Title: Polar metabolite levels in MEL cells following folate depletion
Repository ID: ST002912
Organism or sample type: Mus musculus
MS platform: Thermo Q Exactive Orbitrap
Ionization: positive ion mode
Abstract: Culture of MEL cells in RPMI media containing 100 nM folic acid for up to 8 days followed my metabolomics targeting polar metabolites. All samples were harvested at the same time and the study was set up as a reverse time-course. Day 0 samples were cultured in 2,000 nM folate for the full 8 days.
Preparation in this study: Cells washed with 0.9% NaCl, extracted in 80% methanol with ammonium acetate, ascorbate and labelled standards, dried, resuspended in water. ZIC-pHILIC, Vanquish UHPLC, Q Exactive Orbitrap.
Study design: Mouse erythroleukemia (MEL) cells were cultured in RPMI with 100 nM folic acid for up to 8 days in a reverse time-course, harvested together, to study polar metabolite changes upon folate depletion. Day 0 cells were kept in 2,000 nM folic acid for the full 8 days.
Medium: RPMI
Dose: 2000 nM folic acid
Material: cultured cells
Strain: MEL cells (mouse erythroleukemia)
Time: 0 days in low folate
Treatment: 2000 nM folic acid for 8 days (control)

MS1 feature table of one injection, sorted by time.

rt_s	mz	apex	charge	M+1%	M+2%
139	275.258	5.7e4	-	-	-
140	100.076	2.5e5	-	-	-
140	648.628	2.3e5	-	-	-
140	186.112	1.5e5	-	-	-
140	174.112	1.3e5	-	-	-
140	705.581	1.1e5	-	-	-
140	700.526	9.8e4	-	-	-
140	241.154	9.1e4	-	-	-
140	269.159	7.4e4	-	-	-
140	256.227	5.9e4	-	-	-
140	287.277	5.9e4	-	-	-
142	792.551	1.0e5	-	-	-
142	246.206	1.0e5	-	-	-
142	318.300	7.6e4	-	-	-
142	349.215	6.5e4	-	-	-
142	340.267	6.0e4	-	-	-
143	298.346	1.7e5	-	-	-
143	195.113	1.3e5	-	-	-
143	213.152	1.1e5	-	-	-
143	334.295	7.7e4	-	-	-
143	374.341	6.3e4	-	-	-
143	536.504	6.1e4	-	-	-
143	308.090	5.8e4	-	-	-
145	228.159	1.6e5	-	-	-
145	235.000	1.2e5	-	-	-
145	193.002	1.2e5	-	-	-
145	253.934	8.9e4	-	-	-
145	143.040	8.5e4	-	-	-
145	264.180	6.1e4	-	-	-
146	227.175	7.1e5	1	13	-
146	237.960	3.9e5	-	-	-
146	204.069	2.5e5	-	-	-
146	259.942	1.5e5	-	-	-
146	167.081	1.2e5	-	-	-
146	184.073	9.1e4	-	-	-
146	787.662	8.2e4	-	-	-
146	211.180	8.0e4	-	-	-
146	172.071	7.9e4	-	-	-
146	228.232	7.8e4	-	-	-
146	116.070	7.1e4	-	-	-
